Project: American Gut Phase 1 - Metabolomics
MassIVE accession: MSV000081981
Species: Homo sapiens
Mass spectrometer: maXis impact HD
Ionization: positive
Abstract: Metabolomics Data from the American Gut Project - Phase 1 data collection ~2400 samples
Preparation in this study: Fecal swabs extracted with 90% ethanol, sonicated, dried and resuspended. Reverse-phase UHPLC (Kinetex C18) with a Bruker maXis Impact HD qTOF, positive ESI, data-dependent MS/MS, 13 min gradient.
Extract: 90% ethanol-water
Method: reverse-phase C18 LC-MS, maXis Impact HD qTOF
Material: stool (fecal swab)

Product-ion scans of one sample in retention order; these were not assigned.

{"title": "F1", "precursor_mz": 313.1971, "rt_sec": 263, "mass_to_charge": [86.098, 95.084, 99.081, 107.058, 114.123, 117.057, 138.092, 139.109, 141.063, 142.159, 153.135, 155.109, 161.077, 162.084, 177.163, 187.134, 227.016, 230.087, 241.196, 242.088, 269.195, 271.141, 275.207, 277.212, 293.205, 297.157, 304.174, 313.197], "int": [266, 238, 266, 202, 431, 211, 229, 247, 257, 238, 257, 247, 247, 202, 275, 238, 257, 312, 293, 293, 449, 339, 275, 293, 257, 302, 257, 10000]}

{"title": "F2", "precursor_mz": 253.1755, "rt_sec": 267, "mass_to_charge": [79.053, 109.098, 158.008, 173.088, 181.157, 189.067, 195.137, 204.025, 210.112, 210.961, 235.191, 239.178, 241.136, 253.175], "int": [783, 482, 663, 783, 903, 844, 1656, 783, 693, 572, 753, 783, 1144, 10000]}

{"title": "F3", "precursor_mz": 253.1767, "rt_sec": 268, "mass_to_charge": [145.083, 149.095, 178.084, 191.150, 195.135, 229.163, 245.137, 253.177], "int": [554, 623, 554, 1085, 970, 670, 623, 10000]}

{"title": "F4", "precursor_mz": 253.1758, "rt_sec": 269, "mass_to_charge": [95.086, 122.970, 125.098, 151.109, 153.128, 175.143, 195.137, 219.120, 235.124, 235.203, 236.141, 253.175], "int": [781, 719, 969, 531, 594, 625, 3999, 750, 656, 594, 1219, 10000]}

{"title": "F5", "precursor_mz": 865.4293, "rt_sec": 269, "mass_to_charge": [89.062, 192.110, 212.129, 223.146, 233.116, 287.098, 303.177, 309.109, 319.224, 330.076, 333.199, 345.024, 345.184, 424.177, 425.167, 463.271, 468.253, 470.279, 477.027, 506.137, 574.274, 578.326, 595.310, 595.353, 596.341, 749.430, 780.861, 861.455], "int": [1077, 1046, 1016, 954, 1077, 1046, 984, 1230, 923, 923, 1077, 1016, 4092, 984, 923, 984, 1200, 1846, 923, 1046, 1846, 892, 1508, 10000, 2277, 923, 954, 954]}

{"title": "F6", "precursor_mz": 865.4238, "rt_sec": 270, "mass_to_charge": [166.081, 206.066, 233.120, 240.123, 320.134, 339.088, 345.181, 359.280, 385.093, 391.181, 393.075, 418.158, 426.671, 448.150, 470.264, 471.263, 578.110, 581.289, 589.313, 595.348, 596.347, 599.709, 649.179, 744.359, 769.706, 772.248, 861.417, 862.386], "int": [1592, 922, 782, 866, 838, 838, 2515, 894, 1145, 978, 894, 810, 894, 866, 3101, 978, 950, 950, 1843, 10000, 3296, 838, 1229, 810, 978, 922, 1257, 1676]}

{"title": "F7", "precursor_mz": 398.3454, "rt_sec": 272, "mass_to_charge": [127.847, 133.969, 163.076, 190.043, 192.099, 210.127, 210.146, 212.913, 248.757, 273.101, 283.086, 284.143, 312.010, 318.229, 319.197, 330.185, 331.245, 333.284, 337.181, 354.831, 377.994, 378.287, 380.928, 381.313, 393.831, 396.251, 396.318, 398.342], "int": [148, 285, 200, 183, 177, 183, 154, 177, 183, 177, 177, 251, 188, 160, 326, 154, 314, 280, 154, 171, 285, 457, 228, 217, 246, 206, 440, 10000]}

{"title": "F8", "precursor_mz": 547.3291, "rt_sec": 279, "mass_to_charge": [99.045, 145.101, 147.045, 153.018, 159.092, 180.098, 182.076, 230.035, 239.302, 243.101, 243.182, 255.147, 256.147, 258.013, 304.170, 318.191, 321.167, 333.186, 360.213, 402.184, 404.284, 421.239, 422.245, 423.246, 447.246, 471.271, 545.353, 547.330], "int": [531, 584, 655, 602, 690, 779, 1009, 584, 566, 1027, 673, 4019, 1310, 531, 602, 620, 655, 549, 584, 566, 726, 655, 5859, 2141, 726, 690, 938, 10000]}

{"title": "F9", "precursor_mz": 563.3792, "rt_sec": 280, "mass_to_charge": [126.052, 162.112, 165.091, 180.098, 201.088, 207.048, 214.086, 223.055, 258.122, 259.206, 260.173, 271.114, 278.174, 284.105, 303.112, 320.225, 353.231, 373.144, 375.102, 381.125, 414.214, 438.458, 440.223, 523.763, 525.362, 557.767, 561.323, 563.376], "int": [368, 553, 314, 347, 336, 347, 314, 303, 303, 303, 379, 368, 314, 314, 314, 379, 423, 488, 325, 347, 325, 379, 423, 368, 358, 368, 932, 10000]}

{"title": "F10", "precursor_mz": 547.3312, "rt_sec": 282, "mass_to_charge": [90.061, 117.070, 119.048, 136.074, 191.127, 197.106, 215.976, 222.025, 226.135, 229.170, 241.135, 255.145, 261.094, 268.059, 293.176, 319.172, 334.184, 422.244, 423.246, 463.167, 484.757, 494.013, 503.134, 526.975, 544.333, 544.390, 545.347, 547.332], "int": [612, 552, 552, 868, 828, 552, 651, 651, 887, 552, 651, 3196, 631, 651, 592, 750, 572, 10000, 2328, 592, 1025, 631, 690, 592, 690, 612, 1361, 4260]}

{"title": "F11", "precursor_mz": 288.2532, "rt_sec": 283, "mass_to_charge": [88.047, 88.073, 107.998, 113.058, 120.067, 127.117, 128.955, 141.091, 145.106, 151.003, 155.028, 191.189, 201.132, 202.103, 223.166, 227.194, 240.223, 242.249, 243.250, 248.150, 249.103, 249.152, 259.113, 261.128, 269.137, 270.219, 288.254], "int": [719, 915, 719, 566, 632, 741, 392, 414, 654, 632, 697, 654, 523, 392, 457, 545, 414, 2048, 893, 479, 349, 1155, 479, 479, 937, 501, 10000]}

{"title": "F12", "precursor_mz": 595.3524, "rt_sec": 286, "mass_to_charge": [166.083, 180.100, 181.104, 303.168, 304.169, 305.183, 470.263, 595.355], "int": [432, 10000, 822, 1984, 432, 1793, 907, 1366]}

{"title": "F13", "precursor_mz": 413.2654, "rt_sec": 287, "mass_to_charge": [119.081, 135.116, 136.080, 149.129, 157.099, 159.114, 180.105, 185.023, 185.076, 192.099, 205.018, 207.012, 213.071, 213.163, 221.014, 235.204, 241.154, 259.168, 272.204, 316.688, 352.192, 365.142, 379.244, 382.831, 394.206, 411.233, 411.264, 413.271], "int": [1802, 1211, 807, 807, 931, 714, 776, 901, 901, 1273, 963, 714, 870, 1025, 901, 870, 714, 1180, 1305, 1118, 839, 714, 1366, 931, 776, 1056, 1149, 10000]}

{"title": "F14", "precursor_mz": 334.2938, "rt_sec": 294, "mass_to_charge": [123.113, 159.080, 161.138, 166.110, 173.127, 181.100, 185.134, 197.159, 203.896, 209.136, 228.115, 242.147, 242.242, 243.250, 261.219, 282.980, 286.276, 297.199, 305.161, 312.011, 312.209, 316.218, 316.278, 319.164, 329.867, 332.214, 332.272, 334.296], "int": [314, 299, 329, 734, 524, 329, 314, 359, 314, 434, 389, 449, 2006, 449, 434, 584, 1886, 539, 314, 419, 389, 404, 524, 329, 688, 419, 1063, 10000]}

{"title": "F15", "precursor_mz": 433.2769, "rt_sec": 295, "mass_to_charge": [79.056, 113.059, 123.115, 133.061, 134.070, 136.128, 137.046, 149.135, 183.117, 195.106, 212.002, 239.176, 243.127, 255.173, 279.120, 298.151, 352.176, 375.210, 407.119, 412.125, 413.121, 413.303, 414.318, 415.264, 430.133, 431.244, 431.317, 433.278], "int": [1501, 1331, 1160, 10000, 1501, 1160, 1877, 1058, 1160, 1262, 1126, 1501, 1092, 1126, 1126, 1126, 1092, 1433, 1229, 3242, 1775, 5083, 1331, 1536, 1536, 2252, 2729, 3789]}

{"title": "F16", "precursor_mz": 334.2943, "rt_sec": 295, "mass_to_charge": [86.061, 88.046, 104.069, 110.061, 149.058, 151.094, 163.113, 169.122, 192.833, 195.133, 197.051, 209.129, 218.112, 233.160, 242.246, 243.251, 246.237, 286.241, 286.277, 287.996, 294.129, 297.243, 309.163, 315.194, 320.120, 321.146, 332.219, 334.296], "int": [325, 338, 450, 350, 375, 450, 250, 275, 413, 425, 488, 338, 263, 563, 1565, 488, 288, 338, 1177, 400, 425, 488, 275, 388, 588, 526, 576, 10000]}

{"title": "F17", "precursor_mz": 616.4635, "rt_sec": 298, "mass_to_charge": [117.090, 167.940, 195.902, 204.973, 210.923, 225.929, 228.907, 243.938, 245.941, 246.919, 247.926, 265.940, 267.941, 269.935, 274.928, 287.943, 289.942, 311.948, 331.946, 349.969, 351.962, 353.957, 411.980, 413.975, 455.987, 477.991, 540.000, 616.465], "int": [6694, 2783, 2651, 3044, 2869, 3303, 3608, 7349, 2869, 4087, 3564, 2566, 3086, 3000, 2957, 5088, 8911, 2869, 5132, 2783, 3391, 3391, 3218, 6479, 3479, 6738, 10000, 8262]}

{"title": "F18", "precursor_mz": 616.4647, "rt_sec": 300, "mass_to_charge": [117.091, 125.986, 226.918, 227.925, 228.910, 229.921, 243.937, 245.935, 246.918, 247.932, 248.917, 267.942, 269.934, 287.946, 289.946, 290.926, 309.950, 329.962, 331.953, 349.965, 351.952, 415.970, 475.986, 478.002, 540.000, 558.020, 613.321, 616.466], "int": [3936, 2305, 2305, 4858, 4077, 3972, 4929, 3831, 5073, 2234, 2554, 4717, 2269, 2800, 3936, 3440, 3157, 2800, 3794, 2305, 2588, 3474, 3652, 2588, 5176, 2198, 2340, 10000]}

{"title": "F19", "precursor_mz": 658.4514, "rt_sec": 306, "mass_to_charge": [145.099, 147.115, 159.113, 161.133, 209.134, 213.162, 215.179, 259.169, 307.241, 309.255, 310.258, 325.253, 326.258, 335.231, 337.247, 353.243, 355.264, 356.268, 371.258, 372.259, 373.273, 374.277, 389.267, 390.270, 391.283, 392.287, 655.429, 656.436], "int": [1147, 729, 1168, 828, 848, 609, 1108, 729, 958, 6416, 1656, 4709, 1327, 739, 1826, 1826, 6406, 2086, 6206, 2375, 5698, 4370, 4221, 1168, 10000, 3103, 1098, 589]}

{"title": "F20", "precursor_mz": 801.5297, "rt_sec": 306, "mass_to_charge": [309.254, 355.265, 373.274, 391.285, 392.287, 408.308, 411.250, 412.254, 413.265, 414.270, 801.536], "int": [709, 502, 851, 1527, 473, 561, 7944, 2068, 10000, 1741, 527]}

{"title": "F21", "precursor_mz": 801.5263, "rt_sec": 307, "mass_to_charge": [391.280, 411.250, 412.252, 413.265, 414.267, 799.511, 801.528], "int": [468, 10000, 3093, 3501, 977, 597, 471]}

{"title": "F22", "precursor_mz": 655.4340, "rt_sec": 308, "mass_to_charge": [98.984, 147.114, 161.131, 197.132, 213.164, 229.154, 243.136, 307.243, 325.252, 326.252, 335.233, 353.248, 354.256, 371.257, 372.258, 373.272, 389.268, 390.274, 655.431], "int": [1941, 926, 565, 454, 677, 410, 472, 815, 4885, 1002, 468, 2070, 512, 10000, 2297, 614, 5479, 1786, 1892]}

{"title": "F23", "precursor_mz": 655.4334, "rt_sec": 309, "mass_to_charge": [133.063, 133.099, 145.099, 165.124, 185.130, 199.150, 211.147, 213.160, 273.179, 307.213, 307.238, 325.251, 326.254, 335.237, 343.127, 353.244, 354.248, 355.262, 357.147, 371.258, 372.261, 373.266, 389.269, 390.277, 391.276, 655.426], "int": [428, 760, 1188, 460, 737, 460, 721, 745, 412, 404, 792, 6655, 1094, 666, 737, 1727, 864, 729, 586, 10000, 3225, 483, 4890, 864, 745, 1165]}

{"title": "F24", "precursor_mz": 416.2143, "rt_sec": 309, "mass_to_charge": [119.084, 120.088, 135.080], "int": [10000, 1422, 1392]}

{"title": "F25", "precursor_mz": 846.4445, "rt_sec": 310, "mass_to_charge": [119.084, 135.079, 281.139, 415.210, 416.213, 417.218, 432.236, 433.240, 437.193], "int": [4548, 1459, 1065, 10000, 2455, 505, 3376, 977, 1982]}

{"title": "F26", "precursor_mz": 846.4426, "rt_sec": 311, "mass_to_charge": [119.084, 129.055, 135.079, 281.136, 415.211, 416.214, 432.239, 433.239, 437.195], "int": [4875, 423, 1610, 908, 10000, 2593, 2666, 963, 2238]}

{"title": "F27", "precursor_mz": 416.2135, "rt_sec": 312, "mass_to_charge": [107.084, 119.084, 135.079], "int": [492, 10000, 1669]}

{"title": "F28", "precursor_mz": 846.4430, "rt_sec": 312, "mass_to_charge": [119.083, 120.087, 129.053, 135.079, 136.084, 281.136, 282.144, 357.145, 415.210, 416.217, 417.216, 432.236, 433.244, 437.192], "int": [5986, 500, 545, 2625, 668, 1719, 601, 450, 10000, 3135, 674, 3376, 1349, 4336]}

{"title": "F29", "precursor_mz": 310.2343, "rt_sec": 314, "mass_to_charge": [80.973, 89.060, 98.983, 116.994, 121.100, 144.097, 145.097, 150.088, 185.030, 209.143, 228.090, 239.141, 260.904, 267.166, 279.213, 281.116, 291.194, 293.200, 310.236], "int": [742, 1097, 10000, 774, 806, 1161, 710, 581, 806, 1097, 548, 645, 677, 903, 742, 806, 774, 581, 7227]}

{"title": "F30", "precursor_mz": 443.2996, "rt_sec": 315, "mass_to_charge": [81.033, 96.088, 113.131, 114.131, 122.107, 127.038, 141.125, 145.102, 172.950, 187.124, 191.180, 201.147, 202.081, 219.140, 267.160, 285.166, 286.176, 293.036, 316.233, 327.121, 354.703, 383.343, 397.297, 425.300, 425.372, 426.301, 441.269, 443.298], "int": [1020, 535, 4448, 518, 535, 7827, 8813, 552, 535, 569, 736, 853, 602, 535, 2341, 2693, 602, 736, 535, 552, 569, 535, 685, 2090, 936, 870, 870, 10000]}

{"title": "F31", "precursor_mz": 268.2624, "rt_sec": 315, "mass_to_charge": [86.105, 98.983, 99.084, 112.075, 118.090, 139.060, 142.128, 149.132, 185.136, 211.204, 224.870, 233.050, 233.190, 249.193, 268.263], "int": [494, 10000, 811, 474, 712, 553, 415, 672, 830, 533, 415, 514, 1166, 731, 8794]}

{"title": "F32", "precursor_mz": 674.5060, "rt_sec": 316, "mass_to_charge": [83.083, 117.088, 118.095, 131.068, 175.133, 180.105, 185.028, 217.105, 256.158, 258.146, 277.258, 305.206, 346.160, 357.147, 359.133, 359.165, 415.205, 466.074, 469.243, 481.364, 525.250, 584.187, 595.705, 617.351, 621.831, 657.496, 658.483, 674.507], "int": [1536, 2288, 948, 1503, 2681, 980, 883, 784, 948, 980, 784, 1274, 784, 2385, 1144, 1929, 948, 817, 817, 850, 784, 817, 850, 784, 1209, 2091, 850, 10000]}

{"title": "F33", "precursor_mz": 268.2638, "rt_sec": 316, "mass_to_charge": [80.974, 98.984, 100.987, 121.099, 163.145, 185.908, 241.057, 250.203, 251.199, 265.785, 266.235, 268.262], "int": [765, 10000, 739, 765, 528, 528, 501, 607, 475, 422, 660, 8286]}

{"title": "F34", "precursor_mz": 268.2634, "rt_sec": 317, "mass_to_charge": [85.098, 95.088, 98.982, 109.062, 133.064, 151.110, 159.009, 207.175, 209.920, 220.881, 223.210, 251.200, 268.262], "int": [917, 1095, 7930, 503, 887, 592, 533, 621, 769, 1332, 1656, 473, 10000]}

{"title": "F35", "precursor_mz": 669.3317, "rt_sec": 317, "mass_to_charge": [131.065, 193.140, 195.138, 229.921, 233.167, 268.260, 312.990, 315.151, 317.054, 335.221, 347.224, 357.149, 358.150, 361.176, 376.266, 383.196, 413.164, 422.340, 439.249, 459.657, 487.277, 516.800, 547.285, 609.253, 622.030, 652.448, 655.031, 667.485], "int": [1755, 893, 923, 833, 833, 833, 952, 893, 774, 2142, 833, 10000, 1131, 804, 923, 1190, 804, 774, 952, 744, 774, 893, 1042, 774, 1220, 744, 1012, 952]}

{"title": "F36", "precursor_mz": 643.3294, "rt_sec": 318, "mass_to_charge": [81.066, 140.114, 166.070, 172.124, 209.098, 215.143, 241.816, 264.163, 287.230, 302.195, 317.138, 329.217, 335.132, 405.182, 427.717, 443.300, 451.110, 481.273, 485.222, 553.361, 581.331, 595.081, 608.797, 628.707, 637.362, 639.026, 640.301, 643.335], "int": [850, 1643, 822, 850, 878, 793, 850, 963, 793, 963, 878, 878, 793, 935, 1133, 1304, 991, 1729, 1643, 793, 1048, 991, 1360, 991, 935, 822, 2096, 10000]}

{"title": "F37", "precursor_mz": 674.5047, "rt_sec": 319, "mass_to_charge": [81.067, 89.060, 101.091, 117.088, 152.041, 175.131, 176.993, 201.150, 210.171, 215.142, 233.171, 236.104, 258.993, 291.215, 319.203, 349.249, 358.217, 359.154, 359.203, 375.849, 401.682, 405.026, 428.260, 447.256, 657.485, 658.494, 659.910, 674.508], "int": [927, 954, 1226, 2262, 790, 2207, 981, 790, 817, 763, 1880, 1581, 817, 790, 790, 817, 735, 954, 845, 817, 790, 1226, 927, 763, 1063, 1172, 763, 10000]}

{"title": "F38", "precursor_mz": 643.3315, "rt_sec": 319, "mass_to_charge": [129.071, 157.101, 157.116, 169.092, 189.104, 212.119, 217.927, 229.010, 229.048, 229.150, 235.176, 308.121, 313.194, 313.271, 335.169, 335.220, 439.259, 444.299, 481.284, 482.279, 486.205, 500.368, 623.857, 640.287, 640.874, 641.313, 641.374, 643.333], "int": [782, 713, 667, 621, 1035, 735, 804, 644, 759, 644, 1011, 1172, 828, 897, 1978, 1104, 621, 735, 1403, 667, 759, 621, 644, 1908, 920, 1379, 621, 10000]}

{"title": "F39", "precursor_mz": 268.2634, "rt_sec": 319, "mass_to_charge": [85.076, 98.982, 135.077, 191.176, 210.220, 225.188, 251.190, 268.262], "int": [457, 7222, 415, 457, 664, 374, 560, 10000]}

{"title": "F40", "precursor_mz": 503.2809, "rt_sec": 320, "mass_to_charge": [81.070, 88.047, 114.058, 119.085, 133.102, 146.102, 159.118, 178.080, 183.108, 185.027, 187.101, 191.126, 219.211, 237.283, 247.167, 303.159, 321.005, 338.942, 349.716, 417.065, 427.228, 457.273, 458.153, 461.365, 487.236, 496.270, 501.339, 503.282], "int": [1085, 1466, 909, 997, 1144, 909, 1583, 792, 792, 821, 792, 1202, 850, 909, 997, 939, 792, 792, 1261, 1027, 1936, 1407, 1437, 792, 880, 939, 1495, 10000]}

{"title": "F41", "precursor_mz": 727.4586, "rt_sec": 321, "mass_to_charge": [335.221, 357.276, 413.270, 415.279, 416.282, 433.293], "int": [2191, 665, 467, 10000, 3264, 1250]}

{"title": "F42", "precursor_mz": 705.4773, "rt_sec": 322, "mass_to_charge": [215.180, 247.168, 339.267, 355.260, 357.278, 358.281, 359.280, 373.276, 375.286, 376.292], "int": [576, 612, 1080, 812, 10000, 3003, 780, 901, 694, 526]}

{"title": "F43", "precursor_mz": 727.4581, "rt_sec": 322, "mass_to_charge": [335.218, 357.283, 358.283, 413.262, 414.268, 415.284, 416.282, 433.282, 724.327, 725.346], "int": [1282, 534, 734, 1700, 798, 10000, 2815, 406, 496, 444]}

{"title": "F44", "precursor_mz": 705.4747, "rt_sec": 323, "mass_to_charge": [135.115, 163.145, 167.104, 175.148, 184.073, 207.135, 229.194, 247.171, 337.251, 355.261, 357.276, 358.281, 373.273, 374.280, 375.288], "int": [435, 453, 537, 537, 829, 405, 511, 518, 708, 1843, 10000, 2681, 1405, 475, 876]}

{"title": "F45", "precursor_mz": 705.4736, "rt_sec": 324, "mass_to_charge": [123.115, 175.145, 177.163, 184.069, 215.174, 216.183, 221.153, 243.212, 261.181, 337.254, 339.263, 355.261, 356.263, 357.277, 358.278, 359.284, 373.273, 374.283, 375.288, 376.284], "int": [515, 594, 457, 515, 692, 537, 1035, 503, 486, 657, 743, 2561, 1012, 10000, 2698, 663, 4534, 457, 1321, 469]}

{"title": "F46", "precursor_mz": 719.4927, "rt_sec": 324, "mass_to_charge": [133.084, 135.115, 161.129, 195.134, 205.158, 215.179, 261.180, 311.184, 339.269, 355.262, 356.265, 357.278, 358.281, 359.279, 373.272, 374.276, 375.284, 410.329], "int": [539, 609, 671, 429, 445, 609, 406, 406, 679, 2123, 898, 10000, 2849, 445, 1202, 461, 609, 1281]}

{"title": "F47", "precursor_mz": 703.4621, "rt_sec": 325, "mass_to_charge": [163.145, 175.147, 184.075, 195.138, 199.148, 207.137, 215.178, 229.166, 261.186, 337.250, 339.267, 355.260, 356.272, 357.279, 358.282, 371.157, 373.270, 374.275, 375.288], "int": [494, 513, 1095, 658, 513, 424, 462, 576, 449, 1057, 443, 2595, 608, 10000, 1385, 665, 1848, 1240, 1379]}

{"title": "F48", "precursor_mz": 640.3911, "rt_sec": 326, "mass_to_charge": [113.132, 114.136, 127.040, 133.082, 139.108, 141.125, 142.130, 225.151, 267.156, 285.167, 303.183, 313.179, 331.197, 346.204, 425.289, 441.292, 443.298, 444.301, 445.300, 457.315, 483.283, 579.302], "int": [1714, 494, 1210, 477, 435, 3154, 563, 477, 1202, 1466, 2029, 461, 980, 503, 571, 597, 10000, 2302, 426, 989, 972, 435]}

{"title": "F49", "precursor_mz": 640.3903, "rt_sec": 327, "mass_to_charge": [85.103, 113.132, 123.115, 127.037, 141.126, 267.158, 285.171, 303.179, 425.289, 443.301, 444.305, 445.313, 457.312, 483.288], "int": [477, 1967, 668, 1127, 4417, 739, 2554, 1414, 1541, 10000, 2812, 605, 446, 528]}

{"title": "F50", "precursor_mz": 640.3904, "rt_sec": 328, "mass_to_charge": [113.131, 127.036, 141.125, 159.134, 251.117, 267.154, 285.170, 303.183, 304.180, 327.198, 425.289, 426.292, 443.300, 444.305, 483.293, 487.208, 637.406], "int": [4055, 609, 3784, 692, 406, 489, 2881, 1941, 580, 707, 1121, 760, 10000, 2107, 1370, 670, 482]}

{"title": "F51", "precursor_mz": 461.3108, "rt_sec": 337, "mass_to_charge": [81.069, 97.027, 113.130, 127.036, 128.039, 141.126, 142.129, 159.135, 160.139, 285.168, 286.169, 425.290, 440.157, 443.299, 444.308], "int": [488, 3748, 4702, 2861, 406, 10000, 981, 2318, 471, 4575, 1074, 707, 608, 3435, 953]}
